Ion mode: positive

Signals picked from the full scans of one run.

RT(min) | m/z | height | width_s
14.98 | 536.529 | 2.3e1 | 9
14.98 | 541.221 | 1.8e1 | 5
14.98 | 187.998 | 8.1e0 | 5
14.99 | 154.978 | 1.6e1 | 6
14.99 | 109.522 | 7.3e0 | 13
15.00 | 538.546 | 3.0e1 | 4
15.00 | 550.547 | 2.2e1 | 8
15.01 | 512.535 | 2.0e1 | 5
15.01 | 482.480 | 2.0e1 | 7
15.01 | 506.478 | 1.7e1 | 4
15.01 | 638.674 | 1.4e1 | 11
15.01 | 490.472 | 1.1e1 | 4
15.02 | 138.987 | 2.4e1 | 3
15.02 | 114.019 | 2.1e1 | 12
15.02 | 244.893 | 2.0e1 | 4
15.03 | 623.644 | 1.5e1 | 4
15.03 | 588.570 | 1.5e1 | 5
15.03 | 509.487 | 1.4e1 | 6
15.03 | 648.660 | 1.4e1 | 3
15.03 | 113.520 | 1.3e1 | 18
15.03 | 178.996 | 1.0e1 | 7
15.03 | 653.679 | 9.1e0 | 5
15.03 | 111.736 | 5.1e0 | 3
15.03 | 146.985 | 2.9e1 | 5
15.03 | 156.997 | 1.7e1 | 9
15.03 | 532.495 | 1.6e1 | 11
15.03 | 602.587 | 1.6e1 | 6
15.03 | 518.495 | 1.4e1 | 10
15.03 | 665.669 | 1.1e1 | 3
15.04 | 522.520 | 3.0e1 | 20
15.04 | 564.557 | 2.6e1 | 8
15.04 | 354.929 | 1.0e1 | 4
15.05 | 165.998 | 3.4e1 | 11
15.05 | 548.530 | 2.8e1 | 5
15.05 | 618.602 | 1.9e1 | 4
15.05 | 101.966 | 1.3e1 | 6
15.06 | 453.783 | 2.0e1 | 3
15.06 | 113.971 | 1.9e1 | 8
15.06 | 447.271 | 1.1e1 | 5
15.07 | 101.078 | 4.4e1 | 6
15.07 | 256.925 | 2.9e1 | 4
15.07 | 136.030 | 1.1e1 | 7
15.07 | 101.976 | 1.1e1 | 5
15.07 | 674.664 | 1.1e1 | 6
15.07 | 587.540 | 1.0e1 | 4
15.07 | 149.956 | 7.1e0 | 5
15.07 | 153.964 | 6.1e0 | 4
15.08 | 101.513 | 2.9e1 | 10
15.08 | 638.657 | 1.9e1 | 5
15.08 | 563.553 | 1.6e1 | 6
15.08 | 607.604 | 1.6e1 | 5
15.08 | 285.921 | 1.2e1 | 5
15.08 | 478.451 | 1.2e1 | 7
15.08 | 454.444 | 1.1e1 | 5
15.08 | 391.298 | 1.1e1 | 5
15.08 | 282.289 | 1.1e1 | 7
15.08 | 505.259 | 9.1e0 | 7
15.08 | 154.968 | 8.7e0 | 4
15.08 | 539.200 | 8.0e0 | 4
15.09 | 576.561 | 2.5e1 | 6
15.09 | 484.493 | 2.2e1 | 6
15.09 | 574.550 | 1.9e1 | 6
15.09 | 651.671 | 9.1e0 | 7
15.09 | 573.528 | 8.1e0 | 5
15.10 | 526.541 | 3.0e1 | 5
15.10 | 453.804 | 2.4e1 | 6
15.10 | 638.642 | 2.3e1 | 6
15.10 | 596.638 | 1.8e1 | 5
15.11 | 507.286 | 2.4e1 | 4
15.11 | 102.097 | 9.4e0 | 4
15.11 | 705.706 | 8.1e0 | 5
15.11 | 105.960 | 6.1e0 | 4
15.12 | 524.529 | 3.1e1 | 5
15.12 | 634.640 | 3.0e1 | 15
15.12 | 313.917 | 2.6e1 | 19
15.12 | 606.594 | 2.4e1 | 3
15.12 | 496.502 | 2.3e1 | 6
15.12 | 494.486 | 2.3e1 | 8
15.12 | 616.591 | 1.8e1 | 3
15.12 | 554.456 | 1.2e1 | 3
15.12 | 224.994 | 1.1e1 | 10
15.12 | 629.601 | 1.0e1 | 4
15.13 | 624.653 | 2.2e1 | 5
15.13 | 470.480 | 1.1e1 | 4
15.14 | 103.961 | 1.7e1 | 6
15.14 | 579.592 | 1.4e1 | 4
15.14 | 539.556 | 1.3e1 | 5
15.14 | 341.913 | 9.1e0 | 4
15.14 | 696.647 | 9.1e0 | 5
15.14 | 604.589 | 3.0e1 | 12
15.14 | 114.021 | 2.8e1 | 24
15.14 | 492.469 | 2.0e1 | 13
15.14 | 927.266 | 1.4e1 | 7
15.14 | 561.519 | 1.0e1 | 8
15.14 | 450.429 | 8.1e0 | 4
15.14 | 114.516 | 6.1e0 | 4
15.15 | 110.022 | 3.1e1 | 19
15.15 | 578.575 | 3.1e1 | 6
15.15 | 536.536 | 3.0e1 | 4
15.15 | 608.614 | 2.2e1 | 4
